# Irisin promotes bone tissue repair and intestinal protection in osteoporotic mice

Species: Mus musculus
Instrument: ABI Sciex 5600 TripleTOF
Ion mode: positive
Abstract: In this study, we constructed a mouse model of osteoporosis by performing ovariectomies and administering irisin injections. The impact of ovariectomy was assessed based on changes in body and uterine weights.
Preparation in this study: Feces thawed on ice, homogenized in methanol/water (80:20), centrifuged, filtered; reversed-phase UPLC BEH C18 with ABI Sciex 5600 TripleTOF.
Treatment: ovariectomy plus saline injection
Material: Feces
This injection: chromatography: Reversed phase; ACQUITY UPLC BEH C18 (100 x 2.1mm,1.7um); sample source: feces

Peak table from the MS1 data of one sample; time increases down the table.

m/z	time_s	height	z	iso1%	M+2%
265.0823	144	8.2e5	-	-	-
141.0909	144	7.7e5	-	-	-
225.0872	144	7.2e5	-	-	-
210.1127	144	3.3e6	-	-	-
160.0969	144	2.1e6	-	-	-
427.2081	144	1.4e6	-	-	-
295.1161	144	9.0e5	-	-	-
99.0140	144	8.6e5	-	-	-
375.2128	144	8.1e5	-	-	-
217.0709	144	7.5e5	-	-	-
457.1823	144	7.1e5	-	-	-
295.1292	145	6.1e6	1	14	-
176.0419	145	2.2e6	-	-	-
181.0972	145	1.2e6	-	-	-
184.0280	145	7.6e5	-	-	-
112.0508	145	6.8e5	-	-	-
292.1295	145	6.5e5	-	-	-
293.2225	145	5.9e5	-	-	-
269.1134	146	5.1e6	1	12	-
310.1475	146	3.8e6	-	-	-
196.0970	146	3.5e6	-	-	-
262.1651	146	2.4e6	-	-	-
180.1020	146	1.9e6	-	-	-
137.0597	146	1.9e6	-	-	-
328.2233	146	1.5e6	-	-	-
225.1487	146	9.6e5	-	-	-
342.1552	146	8.6e5	-	-	-
174.1027	146	8.0e5	-	-	-
351.1553	146	8.0e5	-	-	-
321.1446	146	7.5e5	-	-	-
470.2255	146	5.9e5	-	-	-
161.1074	146	4.1e6	-	-	-
556.2977	146	3.4e6	1	27	-
192.0690	146	2.5e6	-	-	-
256.1909	146	2.1e6	-	-	-
344.1819	146	1.4e6	-	-	-
343.1983	146	1.1e6	-	-	-
300.1444	146	1.1e6	-	-	-
279.1457	146	1.0e6	-	-	-
398.1922	146	9.5e5	-	-	-
226.1186	146	8.8e5	-	-	-
302.1812	146	7.3e5	-	-	-
310.1761	146	6.2e5	-	-	-
251.1755	146	6.2e5	-	-	-
179.1544	146	6.1e5	-	-	-
254.1136	146	6.0e5	-	-	-
327.2015	147	3.4e6	1	14	-
261.1235	147	1.4e6	-	-	-
306.1913	147	1.3e6	-	-	-
293.1497	147	1.2e6	-	-	-
276.1808	147	1.0e6	-	-	-
354.2026	147	7.8e5	-	-	-
150.0584	147	5.9e5	-	-	-
349.1838	148	4.7e6	1	15	-
276.1445	148	4.4e6	1	11	-
307.1765	148	2.9e6	-	-	-
325.1760	148	1.8e6	-	-	-
365.1574	148	1.4e6	-	-	-
258.0974	148	8.0e5	-	-	-
372.2595	148	7.7e5	-	-	-
309.1808	148	7.6e5	-	-	-
306.1450	148	6.6e5	-	-	-
330.1199	149	6.5e6	1	12	-
167.0815	149	1.7e6	-	-	-
168.1131	149	1.5e6	-	-	-
401.2036	149	1.2e6	-	-	-
345.2135	149	8.8e5	-	-	-
164.0706	149	7.0e5	-	-	-
247.1078	150	6.6e6	1	14	-
200.0917	150	3.0e6	-	-	-
318.2023	150	2.3e6	-	-	-
154.0862	150	1.7e6	-	-	-
216.0327	150	1.5e6	-	-	-
332.2180	150	1.3e6	-	-	-
363.1635	150	8.8e5	-	-	-
511.2512	150	6.6e5	-	-	-
407.2392	151	5.4e6	1	19	-
265.1547	151	3.3e6	1	17	-
315.2039	151	1.6e6	2	41	-
188.1434	151	1.3e6	-	-	-
209.0586	151	1.2e6	-	-	-
393.1517	151	1.2e6	-	-	-
377.2285	151	8.8e5	-	-	-
180.0655	151	8.0e5	-	-	-
215.0814	151	7.6e5	-	-	-
181.1334	151	7.2e5	-	-	-
358.2073	151	7.2e5	-	-	-
471.2251	151	6.8e5	-	-	-
257.1861	151	6.5e5	-	-	-
246.1701	151	6.4e6	1	14	10
266.1750	151	4.0e6	-	-	-
261.0871	151	3.6e6	1	14	-
273.1809	151	3.6e6	1	15	-
288.1918	151	3.3e6	-	-	-
247.5472	151	2.0e6	2	29	-
236.0390	151	2.0e6	-	-	-
326.1710	151	1.8e6	-	-	-
134.0600	151	1.6e6	-	-	-
246.0163	151	1.3e6	-	-	-
578.2798	151	1.2e6	-	-	-
